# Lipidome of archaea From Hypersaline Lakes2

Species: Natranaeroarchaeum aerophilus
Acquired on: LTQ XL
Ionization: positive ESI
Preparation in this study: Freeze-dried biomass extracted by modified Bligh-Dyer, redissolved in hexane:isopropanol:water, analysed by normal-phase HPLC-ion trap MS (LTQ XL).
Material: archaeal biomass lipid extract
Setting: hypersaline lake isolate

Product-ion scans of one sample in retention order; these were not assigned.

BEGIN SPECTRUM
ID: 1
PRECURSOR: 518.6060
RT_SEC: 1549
  peak_mz abundance
  510.269        30
  503.044        14
  392.699       100
  384.797        49
  384.031        75
  377.683        20
  355.967        25
  243.145        13
  221.072        21
  133.091        15
END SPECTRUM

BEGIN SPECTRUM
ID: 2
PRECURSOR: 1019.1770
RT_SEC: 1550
  peak_mz abundance
  975.133        66
  931.165        81
  767.006        91
  528.983        61
  485.010        76
  385.040       100
  353.025        73
  341.094        70
  308.987        58
  265.078        59
END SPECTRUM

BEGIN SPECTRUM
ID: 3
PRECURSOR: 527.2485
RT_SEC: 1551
  peak_mz abundance
  520.889         1
  519.805        16
  519.185        48
  518.566       100
  511.009         2
  510.078         2
  508.991         2
  393.362         2
  191.036         1
END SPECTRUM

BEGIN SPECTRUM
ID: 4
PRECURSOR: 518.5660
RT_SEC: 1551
  peak_mz abundance
  510.324        27
  503.018        13
  392.773       100
  385.187        14
  384.259        98
  377.662        20
  355.708        18
  243.127        14
  221.056        22
  133.027        13
END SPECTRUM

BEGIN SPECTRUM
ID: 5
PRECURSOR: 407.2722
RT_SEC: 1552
  peak_mz abundance
  407.276         4
  405.138         2
  391.065         1
  388.924         1
  388.114         1
  362.126         4
  361.183        26
  360.229       100
END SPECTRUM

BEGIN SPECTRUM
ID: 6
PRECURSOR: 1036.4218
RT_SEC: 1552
  peak_mz abundance
 1021.305        11
 1020.251        54
 1019.139       100
  441.105         3
  397.075         3
  384.958         6
  353.087         3
  341.210         4
  309.077         5
  265.021         3
END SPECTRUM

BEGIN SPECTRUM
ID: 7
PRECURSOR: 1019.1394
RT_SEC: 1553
  peak_mz abundance
  975.222        85
  931.261        68
  767.164        73
  529.100        48
  396.945        58
  385.079       100
  353.097        56
  341.128        81
  309.021        70
  265.055        75
END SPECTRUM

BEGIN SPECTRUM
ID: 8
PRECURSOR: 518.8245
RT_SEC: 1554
  peak_mz abundance
  510.242        36
  503.108        13
  392.691       100
  385.170        20
  384.177        95
  377.800        19
  355.730        19
  243.172        16
  221.114        23
  133.018        12
END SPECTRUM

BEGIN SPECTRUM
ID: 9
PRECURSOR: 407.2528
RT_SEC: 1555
  peak_mz abundance
  407.254         5
  405.004         1
  388.924         1
  362.188         4
  361.202        28
  360.138       100
END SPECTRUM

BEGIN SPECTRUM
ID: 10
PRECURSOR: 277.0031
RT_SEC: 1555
  peak_mz abundance
  274.895         2
  259.003        14
  235.008         4
  233.890         2
  216.965       100
  214.999         2
  199.012        20
  157.053         4
END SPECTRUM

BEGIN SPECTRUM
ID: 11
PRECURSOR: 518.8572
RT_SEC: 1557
  peak_mz abundance
  510.370        34
  503.065        14
  496.855        13
  474.758        11
  392.735       100
  384.242        97
  243.087        17
  221.003        23
  177.081        13
  133.017        14
END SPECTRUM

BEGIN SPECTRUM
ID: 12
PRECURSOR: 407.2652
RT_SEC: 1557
  peak_mz abundance
  388.749         2
  362.208         4
  361.200        23
  360.189       100
END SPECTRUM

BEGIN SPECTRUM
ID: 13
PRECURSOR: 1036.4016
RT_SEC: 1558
  peak_mz abundance
 1021.267        13
 1020.238        53
 1019.181       100
  767.040         3
  529.029         3
  385.087         6
  352.904         4
  341.025         4
  309.062         3
  265.103         4
END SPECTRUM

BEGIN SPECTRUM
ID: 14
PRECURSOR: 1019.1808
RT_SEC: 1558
  peak_mz abundance
  975.176        56
  931.300        49
  767.108        90
  529.055        46
  441.050        50
  397.098        57
  384.948       100
  352.915        69
  341.232        55
  309.109        48
END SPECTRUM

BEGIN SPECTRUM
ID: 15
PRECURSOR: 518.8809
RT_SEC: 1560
  peak_mz abundance
  510.220        40
  503.034        15
  392.701       100
  385.198        18
  384.217        95
  377.731        18
  355.766        19
  333.732        14
  221.131        24
  133.089        13
END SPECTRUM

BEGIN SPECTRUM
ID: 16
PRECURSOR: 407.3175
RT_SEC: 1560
  peak_mz abundance
  405.084         1
  391.035         1
  388.933         2
  363.072         1
  362.183         4
  361.171        27
  360.112       100
END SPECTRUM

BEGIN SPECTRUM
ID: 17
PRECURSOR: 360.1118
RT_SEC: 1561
  peak_mz abundance
  344.109        30
  342.803       100
  318.798        18
  304.011        22
  286.869        49
END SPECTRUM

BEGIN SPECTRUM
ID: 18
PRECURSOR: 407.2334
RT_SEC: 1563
  peak_mz abundance
  405.027         1
  388.956         2
  362.205         3
  361.175        26
  360.089       100
END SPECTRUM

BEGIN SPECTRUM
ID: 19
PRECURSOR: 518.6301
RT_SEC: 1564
  peak_mz abundance
  510.264        22
  503.167        12
  496.838        11
  392.747       100
  385.221        19
  384.272        77
  355.713        20
  333.736        13
  242.980        12
  221.091        17
END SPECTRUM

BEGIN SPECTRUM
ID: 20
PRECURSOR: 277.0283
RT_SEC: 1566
  peak_mz abundance
  258.935        12
  247.189         5
  235.077         4
  217.027       100
  199.028         6
  177.062         6
END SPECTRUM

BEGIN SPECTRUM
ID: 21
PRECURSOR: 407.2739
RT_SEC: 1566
  peak_mz abundance
  405.005         1
  388.872         2
  363.055         1
  362.233         4
  361.184        29
  360.117       100
END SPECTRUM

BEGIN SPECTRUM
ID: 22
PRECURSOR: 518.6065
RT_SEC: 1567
  peak_mz abundance
  510.289        37
  503.070        13
  474.689        12
  392.729       100
  385.155        21
  384.285        95
  341.059        14
  265.090        13
  220.969        23
  133.080        14
END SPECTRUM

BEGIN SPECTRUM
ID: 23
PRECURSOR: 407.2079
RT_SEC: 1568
  peak_mz abundance
  405.220         1
  388.953         2
  363.006         1
  362.185         3
  361.206        24
  360.106       100
END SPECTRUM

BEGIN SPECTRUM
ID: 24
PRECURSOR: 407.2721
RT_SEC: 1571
  peak_mz abundance
  389.020         2
  362.198         4
  361.104        27
  360.169       100
END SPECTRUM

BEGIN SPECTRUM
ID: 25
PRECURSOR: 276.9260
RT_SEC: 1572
  peak_mz abundance
  259.307         4
  231.129         3
  217.064       100
  216.040         2
  214.916        11
  199.136         5
  173.931         4
  109.061         3
END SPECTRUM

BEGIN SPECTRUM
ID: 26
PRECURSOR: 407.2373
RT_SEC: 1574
  peak_mz abundance
  405.131         2
  391.097         1
  388.981         2
  363.147         1
  362.197         2
  361.214        22
  360.196       100
END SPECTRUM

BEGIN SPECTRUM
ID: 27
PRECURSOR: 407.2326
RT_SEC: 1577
  peak_mz abundance
  405.330         2
  388.945         2
  363.047         1
  362.100         3
  361.169        25
  360.130       100
END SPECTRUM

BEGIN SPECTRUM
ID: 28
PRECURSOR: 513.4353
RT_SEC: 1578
  peak_mz abundance
  510.890         8
  505.746        12
  504.822       100
  497.076         3
  496.188         4
  495.118        14
  493.913         2
  338.258         7
  277.014         2
  248.998         3
END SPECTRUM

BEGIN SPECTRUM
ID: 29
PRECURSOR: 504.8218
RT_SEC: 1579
  peak_mz abundance
  496.266        34
  460.806        16
  392.752       100
  384.273        67
  363.437        12
  341.795        14
  319.811        12
  313.030        12
  243.060        13
  221.178        21
END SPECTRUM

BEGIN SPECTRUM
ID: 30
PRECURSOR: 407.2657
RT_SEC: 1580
  peak_mz abundance
  388.932         2
  362.273         3
  361.122        30
  360.142       100
END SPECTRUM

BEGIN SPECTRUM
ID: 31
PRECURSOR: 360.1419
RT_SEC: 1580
  peak_mz abundance
  358.335         9
  345.085         8
  342.860       100
  323.042        17
  300.967        11
END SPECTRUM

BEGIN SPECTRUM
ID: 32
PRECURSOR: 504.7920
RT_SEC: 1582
  peak_mz abundance
  496.239        57
  460.749        19
  393.218        74
  384.721        53
  384.011       100
  363.662        34
  341.658        33
  243.076        33
  221.053        48
  133.001        28
END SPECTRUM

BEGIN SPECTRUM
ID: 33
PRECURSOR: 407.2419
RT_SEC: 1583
  peak_mz abundance
  405.467         4
  388.918         2
  363.122         1
  362.198         4
  361.138        25
  360.169       100
END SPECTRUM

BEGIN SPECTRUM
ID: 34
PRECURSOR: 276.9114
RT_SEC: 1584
  peak_mz abundance
  259.123        25
  257.154         4
  234.798         6
  217.045       100
  214.765         5
  198.903        22
END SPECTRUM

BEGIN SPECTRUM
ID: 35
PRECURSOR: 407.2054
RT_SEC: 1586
  peak_mz abundance
  405.086         2
  389.070         2
  362.236         4
  361.205        31
  360.114       100
END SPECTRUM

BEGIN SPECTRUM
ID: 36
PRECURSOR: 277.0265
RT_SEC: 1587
  peak_mz abundance
  258.997         7
  217.015       100
  215.025         3
  199.084        13
END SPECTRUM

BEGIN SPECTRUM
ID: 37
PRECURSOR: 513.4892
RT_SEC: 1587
  peak_mz abundance
  510.965        13
  506.257         6
  505.295        73
  504.595       100
  497.009         4
  496.085         6
  495.178        10
  338.269        10
  277.026         2
  249.014         4
END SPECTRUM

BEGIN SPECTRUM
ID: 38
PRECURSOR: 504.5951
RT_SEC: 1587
  peak_mz abundance
  496.186        37
  392.730       100
  384.710        22
  384.053        72
  341.743        20
  319.737        19
  242.941        16
  221.086        20
  177.045        10
  133.137        15
END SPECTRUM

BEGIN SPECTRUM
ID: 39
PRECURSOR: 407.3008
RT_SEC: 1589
  peak_mz abundance
  388.891         2
  362.213         3
  361.161        24
  360.151       100
END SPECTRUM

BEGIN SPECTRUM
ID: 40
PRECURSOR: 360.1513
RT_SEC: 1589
  peak_mz abundance
  344.113        10
  342.768       100
  318.735         8
  314.894        10
  283.198         5
END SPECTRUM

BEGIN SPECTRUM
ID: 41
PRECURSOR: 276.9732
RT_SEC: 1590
  peak_mz abundance
  259.188        16
  231.177         5
  216.952       100
  198.879        15
  176.125         2
  171.042         9
END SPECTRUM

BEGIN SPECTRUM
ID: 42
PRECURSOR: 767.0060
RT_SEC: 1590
  peak_mz abundance
  749.110         3
  747.970         1
  523.202         1
  495.369         2
  407.132         1
  406.243         3
  384.124       100
  382.095         1
  338.165        45
END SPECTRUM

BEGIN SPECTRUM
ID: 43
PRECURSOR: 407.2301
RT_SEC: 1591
  peak_mz abundance
  405.185         1
  388.847         2
  362.113         4
  361.099        27
  360.156       100
END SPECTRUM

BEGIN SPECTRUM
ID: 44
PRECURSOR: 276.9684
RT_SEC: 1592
  peak_mz abundance
  275.001         1
  259.126        11
  256.881         3
  235.021         2
  219.098         2
  217.042       100
  198.852         6
  191.181         2
END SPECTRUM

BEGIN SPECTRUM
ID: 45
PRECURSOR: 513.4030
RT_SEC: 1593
  peak_mz abundance
  510.958        23
  506.221         7
  505.282       100
  496.948         8
  496.037         8
  495.092        15
  493.940         4
  338.212        22
  327.150         4
  248.949         9
END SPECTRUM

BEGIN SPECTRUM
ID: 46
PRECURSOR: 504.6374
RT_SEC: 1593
  peak_mz abundance
  496.266        31
  392.711        93
  384.221       100
  363.672        18
  357.023        12
  265.054        12
  242.854        13
  221.067        15
  199.186        11
  133.021        12
END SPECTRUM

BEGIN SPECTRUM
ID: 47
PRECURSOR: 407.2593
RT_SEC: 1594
  peak_mz abundance
  389.130         1
  388.399         1
  363.134         1
  362.127         3
  361.175        25
  360.171       100
END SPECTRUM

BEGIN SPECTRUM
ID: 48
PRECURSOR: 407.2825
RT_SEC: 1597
  peak_mz abundance
  405.175         2
  388.977         2
  362.289         4
  361.189        24
  360.148       100
END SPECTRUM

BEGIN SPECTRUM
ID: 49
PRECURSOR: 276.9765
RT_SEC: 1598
  peak_mz abundance
  275.177         7
  259.049        33
  257.164         4
  234.776         3
  234.068         4
  230.958         3
  217.000       100
  214.956         4
  199.108         4
  176.163         4
END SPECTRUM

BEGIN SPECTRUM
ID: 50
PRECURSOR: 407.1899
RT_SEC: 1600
  peak_mz abundance
  405.056         1
  389.916         1
  388.945         2
  362.171         4
  361.173        28
  360.122       100
END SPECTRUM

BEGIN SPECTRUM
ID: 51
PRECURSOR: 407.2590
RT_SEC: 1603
  peak_mz abundance
  388.990         1
  362.170         3
  361.118        27
  360.137       100
END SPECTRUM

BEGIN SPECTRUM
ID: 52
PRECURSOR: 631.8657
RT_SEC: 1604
  peak_mz abundance
  629.859         2
  615.025         2
  614.161         2
  612.972         2
  406.135       100
  378.204         8
  291.079         2
  276.943        18
  248.931        54
  217.020         5
END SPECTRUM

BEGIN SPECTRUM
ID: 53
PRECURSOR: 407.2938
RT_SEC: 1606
  peak_mz abundance
  405.143         2
  388.943         2
  363.087         1
  362.152         5
  361.182        25
  360.155       100
END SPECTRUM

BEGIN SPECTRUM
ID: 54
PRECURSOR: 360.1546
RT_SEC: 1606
  peak_mz abundance
  358.215        62
  344.034        26
  342.876       100
  341.763        15
  318.790        59
  303.876        24
  260.857        45
END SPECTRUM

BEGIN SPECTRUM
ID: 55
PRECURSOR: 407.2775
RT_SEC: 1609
  peak_mz abundance
  391.165         1
  388.977         3
  363.208         2
  362.089         3
  361.136        27
  360.160       100
END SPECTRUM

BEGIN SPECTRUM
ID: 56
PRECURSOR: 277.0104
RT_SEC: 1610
  peak_mz abundance
  258.948        13
  256.846         7
  218.047         1
  217.026       100
  215.074         5
  198.937        15
END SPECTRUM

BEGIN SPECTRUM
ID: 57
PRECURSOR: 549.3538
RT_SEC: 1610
  peak_mz abundance
  547.170         2
  541.774        12
  540.816       100
  531.935        13
  530.805        36
  529.871         5
  477.071         3
  475.974        30
  474.908        86
  414.758         4
END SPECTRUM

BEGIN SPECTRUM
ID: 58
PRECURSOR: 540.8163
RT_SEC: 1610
  peak_mz abundance
  532.183        25
  496.885        14
  414.719       100
  406.125        69
  356.123        15
  341.116        10
  242.933        14
  221.247        24
  177.032        15
  133.078        11
END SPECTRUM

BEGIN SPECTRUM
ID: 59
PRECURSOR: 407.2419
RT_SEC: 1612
  peak_mz abundance
  389.037         2
  362.166         4
  361.167        28
  360.156       100
END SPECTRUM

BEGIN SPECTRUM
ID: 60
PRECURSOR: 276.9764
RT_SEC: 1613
  peak_mz abundance
  259.091        19
  234.889         7
  231.075         3
  217.037       100
  215.062         6
  199.000         3
  193.059         3
  167.823         7
  157.064         4
END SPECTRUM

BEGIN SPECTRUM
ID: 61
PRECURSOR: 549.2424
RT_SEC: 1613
  peak_mz abundance
  541.776        11
  540.842       100
  531.883         9
  530.796        26
  529.949         2
  477.085         1
  475.940        15
  474.991        54
  474.321         3
  414.713         4
END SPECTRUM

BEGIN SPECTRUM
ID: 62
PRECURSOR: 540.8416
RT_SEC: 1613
  peak_mz abundance
  532.020        16
  518.873        17
  496.769        14
  414.652       100
  406.230        60
  377.715        17
  356.230        11
  220.969        17
  177.060        16
  133.105        12
END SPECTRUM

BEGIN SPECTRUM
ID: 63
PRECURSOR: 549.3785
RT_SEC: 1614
  peak_mz abundance
  547.130         1
  541.832        10
  540.859       100
  532.991         1
  531.977         8
  530.925        20
  530.070         4
  476.093        14
  474.993        46
  414.783         4
END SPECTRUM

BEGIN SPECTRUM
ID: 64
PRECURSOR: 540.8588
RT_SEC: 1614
  peak_mz abundance
  532.310        13
  518.746        13
  496.536         8
  414.813       100
  406.238        60
  385.090        10
  355.844        23
  221.053        19
  177.040        11
  133.013        10
END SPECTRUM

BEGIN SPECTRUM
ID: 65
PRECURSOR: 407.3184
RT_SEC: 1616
  peak_mz abundance
  405.231         2
  389.004         2
  363.154         1
  362.172         3
  361.167        28
  360.139       100
END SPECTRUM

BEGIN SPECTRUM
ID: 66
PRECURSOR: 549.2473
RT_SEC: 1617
  peak_mz abundance
  541.851        11
  540.819       100
  531.971         6
  530.875        14
  530.185         3
  476.000         9
  474.967        33
  415.171         2
  406.098         1
END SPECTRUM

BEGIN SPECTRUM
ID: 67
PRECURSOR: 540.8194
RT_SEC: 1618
  peak_mz abundance
  518.512        11
  496.774        14
  414.748       100
  406.209        66
  385.051        11
  377.674        11
  355.756        26
  221.093        20
  177.012        12
  133.066        11
END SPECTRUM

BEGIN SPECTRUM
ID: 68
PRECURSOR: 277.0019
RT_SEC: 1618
  peak_mz abundance
  259.119         8
  234.089         6
  216.839       100
  214.982        12
  199.148        13
  176.787        13
  165.088         4
  163.165         4
  135.078        11
END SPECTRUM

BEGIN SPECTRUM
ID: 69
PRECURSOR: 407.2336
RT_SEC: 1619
  peak_mz abundance
  405.076         1
  388.980         2
  362.223         4
  361.119        27
  360.149       100
END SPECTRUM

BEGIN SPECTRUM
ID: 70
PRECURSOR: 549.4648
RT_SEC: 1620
  peak_mz abundance
  541.847        12
  540.873       100
  532.010         5
  530.901        14
  530.096         1
  477.053         1
  476.016         8
  474.973        28
  414.808         3
END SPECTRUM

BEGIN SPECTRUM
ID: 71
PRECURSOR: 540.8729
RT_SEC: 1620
  peak_mz abundance
  531.962        12
  414.738       100
  406.200        49
  385.079        12
  355.740        27
  333.819        11
  265.116        12
  242.929        10
  221.132        18
  177.051        12
END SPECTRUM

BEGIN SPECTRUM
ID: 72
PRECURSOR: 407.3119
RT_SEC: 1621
  peak_mz abundance
  388.989         2
  363.175         1
  362.138         3
  361.181        25
  360.146       100
END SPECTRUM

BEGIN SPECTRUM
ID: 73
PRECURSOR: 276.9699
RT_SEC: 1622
  peak_mz abundance
  258.902         4
  258.201         8
  255.964         3
  217.027       100
  198.990        18
END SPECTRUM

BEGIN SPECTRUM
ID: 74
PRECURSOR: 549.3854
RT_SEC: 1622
  peak_mz abundance
  541.805         9
  540.864       100
  532.010         5
  530.823        13
  476.040         9
  474.917        26
  414.811         4
END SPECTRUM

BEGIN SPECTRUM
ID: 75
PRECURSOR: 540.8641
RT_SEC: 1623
  peak_mz abundance
  532.248        28
  496.851        23
  415.198        59
  406.219       100
  399.699        19
  384.974        18
  377.715        25
  356.287        16
  221.072        28
  133.075        18
END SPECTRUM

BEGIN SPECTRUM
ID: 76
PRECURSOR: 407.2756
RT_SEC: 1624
  peak_mz abundance
  405.116         2
  388.940         2
  363.160         1
  362.155         3
  361.203        27
  360.157       100
END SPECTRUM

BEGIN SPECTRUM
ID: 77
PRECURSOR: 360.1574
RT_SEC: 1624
  peak_mz abundance
  342.954       100
  318.956        38
  317.961         9
  304.263         7
  283.274        13
END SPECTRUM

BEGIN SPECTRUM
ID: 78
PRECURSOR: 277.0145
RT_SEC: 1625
  peak_mz abundance
  258.948         4
  235.978         3
  217.011       100
  198.898        13
  172.986         2
  163.135         2
  148.901         2
END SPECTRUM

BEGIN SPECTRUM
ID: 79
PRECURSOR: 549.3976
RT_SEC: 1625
  peak_mz abundance
  542.328         2
  541.727         9
  540.893       100
  532.168         5
  530.971        12
  530.342         2
  476.037         9
  475.024        29
  414.819         4
END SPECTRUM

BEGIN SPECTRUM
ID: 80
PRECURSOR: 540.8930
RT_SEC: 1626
  peak_mz abundance
  532.007        31
  415.221        84
  406.859        38
  406.055       100
  399.687        33
  333.688        39
  265.017        25
  243.073        26
  220.924        40
  133.096        27
END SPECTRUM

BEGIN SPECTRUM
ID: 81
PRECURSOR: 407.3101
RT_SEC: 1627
  peak_mz abundance
  405.020         1
  388.687         3
  363.263         1
  362.177         4
  361.145        24
  360.201       100
END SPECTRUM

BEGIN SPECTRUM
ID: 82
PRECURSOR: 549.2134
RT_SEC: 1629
  peak_mz abundance
  541.780        10
  540.827       100
  531.925         6
  530.804        16
  529.541         2
  475.987        10
  474.965        35
  415.372         3
  399.738         1
  377.758         1
END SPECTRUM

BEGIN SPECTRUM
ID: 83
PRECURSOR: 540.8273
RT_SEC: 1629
  peak_mz abundance
  532.232        19
  414.717       100
  406.248        72
  399.424         9
  384.998        10
  377.780        15
  341.183        11
  265.055         9
  221.060        18
  133.027        11
END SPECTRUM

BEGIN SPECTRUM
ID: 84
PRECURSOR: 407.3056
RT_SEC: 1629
  peak_mz abundance
  405.023         1
  388.841         2
  362.170         3
  361.105        25
  360.155       100
END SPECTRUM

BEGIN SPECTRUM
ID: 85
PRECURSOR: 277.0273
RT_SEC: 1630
  peak_mz abundance
  259.110        13
  231.030         2
  217.022       100
  215.101         6
  198.928        14
END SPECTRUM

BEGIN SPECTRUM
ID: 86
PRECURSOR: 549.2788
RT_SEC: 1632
  peak_mz abundance
  542.431         4
  541.333        75
  540.689       100
  531.957        11
  530.991        25
  530.175         7
  529.113         2
  476.017        19
  475.025        64
  414.817         6
END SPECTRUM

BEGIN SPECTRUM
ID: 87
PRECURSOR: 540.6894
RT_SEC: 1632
  peak_mz abundance
  532.038        12
  518.819         9
  414.780       100
  406.252        51
  385.064        10
  355.833        25
  333.753         9
  221.036        15
  199.110        10
  133.060        12
END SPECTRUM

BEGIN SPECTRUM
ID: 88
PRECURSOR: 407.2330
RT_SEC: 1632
  peak_mz abundance
  388.913         3
  363.267         1
  362.131         4
  361.109        26
  360.160       100
END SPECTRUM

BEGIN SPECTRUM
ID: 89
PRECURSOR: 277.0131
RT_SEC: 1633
  peak_mz abundance
  259.055         9
  217.009       100
  215.922         5
  214.984         8
  198.897        13
END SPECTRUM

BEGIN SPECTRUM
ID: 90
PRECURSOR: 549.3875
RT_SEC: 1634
  peak_mz abundance
  541.760        14
  540.830       100
  532.918         1
  531.952         8
  530.932        19
  530.314         8
  476.004        15
  474.919        49
  414.808         5
  406.136         2
END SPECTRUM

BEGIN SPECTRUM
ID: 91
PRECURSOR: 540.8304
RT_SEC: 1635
  peak_mz abundance
  532.169        15
  414.690       100
  406.175        51
  385.034        14
  377.690        17
  355.742        29
  341.116        11
  221.084        19
  177.032         8
  133.083         9
END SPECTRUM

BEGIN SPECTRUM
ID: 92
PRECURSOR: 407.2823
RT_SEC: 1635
  peak_mz abundance
  389.939         1
  388.907         2
  362.274         2
  361.196        27
  360.134       100
END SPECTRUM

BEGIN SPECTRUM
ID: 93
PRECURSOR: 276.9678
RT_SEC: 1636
  peak_mz abundance
  259.243        12
  216.942       100
  215.137        17
  199.002        22
END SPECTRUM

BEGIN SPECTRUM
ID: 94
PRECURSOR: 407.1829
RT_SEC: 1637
  peak_mz abundance
  405.044         1
  388.790         3
  363.071         1
  362.212         4
  361.207        28
  360.104       100
END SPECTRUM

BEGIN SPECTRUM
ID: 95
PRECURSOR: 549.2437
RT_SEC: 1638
  peak_mz abundance
  541.813        12
  540.835       100
  531.983        10
  530.753        32
  529.279         2
  477.100         1
  475.968        19
  475.096        57
  474.474        10
  415.295         2
END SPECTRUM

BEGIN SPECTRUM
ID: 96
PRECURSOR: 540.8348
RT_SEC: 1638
  peak_mz abundance
  532.214        24
  496.875        14
  414.712       100
  406.813        21
  406.025        40
  385.038        13
  377.772        15
  333.675        12
  221.024        12
  133.039        13
END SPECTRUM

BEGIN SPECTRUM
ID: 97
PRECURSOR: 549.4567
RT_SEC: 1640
  peak_mz abundance
  541.771        11
  540.843       100
  532.897         2
  531.908        11
  530.820        37
  530.162         6
  476.983         3
  476.009        26
  474.897        78
  414.724         3
END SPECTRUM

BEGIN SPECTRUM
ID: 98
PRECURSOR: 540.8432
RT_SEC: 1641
  peak_mz abundance
  532.127        69
  518.886        37
  496.755        40
  415.354        87
  406.652        51
  405.994       100
  356.244        32
  221.039        44
  199.107        35
  133.144        32
END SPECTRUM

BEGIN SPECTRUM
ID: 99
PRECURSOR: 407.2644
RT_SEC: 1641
  peak_mz abundance
  405.028         1
  389.052         2
  362.211         4
  361.182        26
  360.115       100
END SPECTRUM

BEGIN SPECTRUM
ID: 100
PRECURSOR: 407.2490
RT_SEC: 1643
  peak_mz abundance
  389.097         2
  388.215         1
  362.170         3
  361.206        26
  360.121       100
END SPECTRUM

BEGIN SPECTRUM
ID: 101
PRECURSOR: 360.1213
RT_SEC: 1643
  peak_mz abundance
  342.879       100
  319.183        44
  314.946        11
  293.122        14
END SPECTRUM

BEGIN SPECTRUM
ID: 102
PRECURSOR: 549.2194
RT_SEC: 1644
  peak_mz abundance
  541.811         9
  540.819        72
  531.934        13
  530.955        39
  530.344        15
  529.305         3
  477.009         3
  476.006        36
  474.930       100
  414.738         3
END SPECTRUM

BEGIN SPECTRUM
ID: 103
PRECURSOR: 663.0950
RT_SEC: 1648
  peak_mz abundance
  608.153        13
  607.054       100
  552.104         2
  551.021        16
END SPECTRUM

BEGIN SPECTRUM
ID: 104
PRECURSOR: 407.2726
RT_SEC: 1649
  peak_mz abundance
  405.030         2
  388.992         2
  362.214         3
  361.175        25
  360.110       100
END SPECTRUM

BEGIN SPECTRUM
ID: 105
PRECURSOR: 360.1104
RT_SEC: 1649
  peak_mz abundance
  344.028        66
  342.752       100
  314.875         9
  276.986        21
END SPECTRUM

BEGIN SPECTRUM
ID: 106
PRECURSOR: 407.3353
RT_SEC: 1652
  peak_mz abundance
  391.051         1
  388.753         2
  362.129         5
  361.201        24
  360.192       100
END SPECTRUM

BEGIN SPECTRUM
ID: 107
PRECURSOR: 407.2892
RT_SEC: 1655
  peak_mz abundance
  405.160         2
  389.033         2
  363.256         1
  362.220         3
  361.107        28
  360.142       100
END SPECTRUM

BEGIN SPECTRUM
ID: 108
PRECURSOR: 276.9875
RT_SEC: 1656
  peak_mz abundance
  275.222        20
  261.136         5
  216.894       100
  199.111        10
  146.974         6
END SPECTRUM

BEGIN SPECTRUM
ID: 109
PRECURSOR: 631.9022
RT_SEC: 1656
  peak_mz abundance
  614.999         2
  613.140         2
  586.074         1
  407.038         1
  406.121       100
  378.162         7
  291.029         2
  277.007        16
  248.924        56
  216.912         4
END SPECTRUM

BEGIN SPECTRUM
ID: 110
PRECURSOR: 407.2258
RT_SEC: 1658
  peak_mz abundance
  388.792         2
  363.234         1
  362.179         4
  361.174        23
  360.201       100
END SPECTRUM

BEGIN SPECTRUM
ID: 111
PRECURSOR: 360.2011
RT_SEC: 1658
  peak_mz abundance
  342.865       100
  324.730        28
  314.865        63
  300.782        77
  292.024        54
  279.118        90
  242.804        22
END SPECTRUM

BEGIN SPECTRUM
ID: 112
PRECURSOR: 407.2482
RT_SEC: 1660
  peak_mz abundance
  404.964         2
  388.784         3
  362.213         4
  361.156        27
  360.123       100
END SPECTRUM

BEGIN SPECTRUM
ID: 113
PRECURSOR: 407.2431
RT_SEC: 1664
  peak_mz abundance
  407.239         4
  405.113         2
  388.947         2
  362.191         3
  361.223        27
  360.195       100
END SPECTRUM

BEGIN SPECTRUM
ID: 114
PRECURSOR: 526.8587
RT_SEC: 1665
  peak_mz abundance
  518.325        15
  482.803        14
  414.798       100
  406.240        63
  356.944        13
  313.046        12
  243.077        11
  221.084        22
  177.101        15
  133.098        16
END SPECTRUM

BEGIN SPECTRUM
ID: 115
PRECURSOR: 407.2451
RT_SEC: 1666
  peak_mz abundance
  389.032         1
  388.281         1
  362.178         3
  361.177        29
  360.186       100
  342.232         1
END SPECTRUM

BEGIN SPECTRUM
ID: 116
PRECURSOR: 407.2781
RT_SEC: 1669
  peak_mz abundance
  407.277         5
  388.989         1
  363.140         1
  362.202         3
  361.215        26
  360.155       100
END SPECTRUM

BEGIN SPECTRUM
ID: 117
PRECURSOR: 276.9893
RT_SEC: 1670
  peak_mz abundance
  259.131         9
  235.117        16
  231.009         5
  217.023       100
END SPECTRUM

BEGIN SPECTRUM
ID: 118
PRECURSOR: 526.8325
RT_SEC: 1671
  peak_mz abundance
  518.129        29
  504.760        23
  415.358        58
  406.180       100
  357.132        19
  341.773        55
  319.835        27
  221.168        38
  177.038        19
  133.122        17
END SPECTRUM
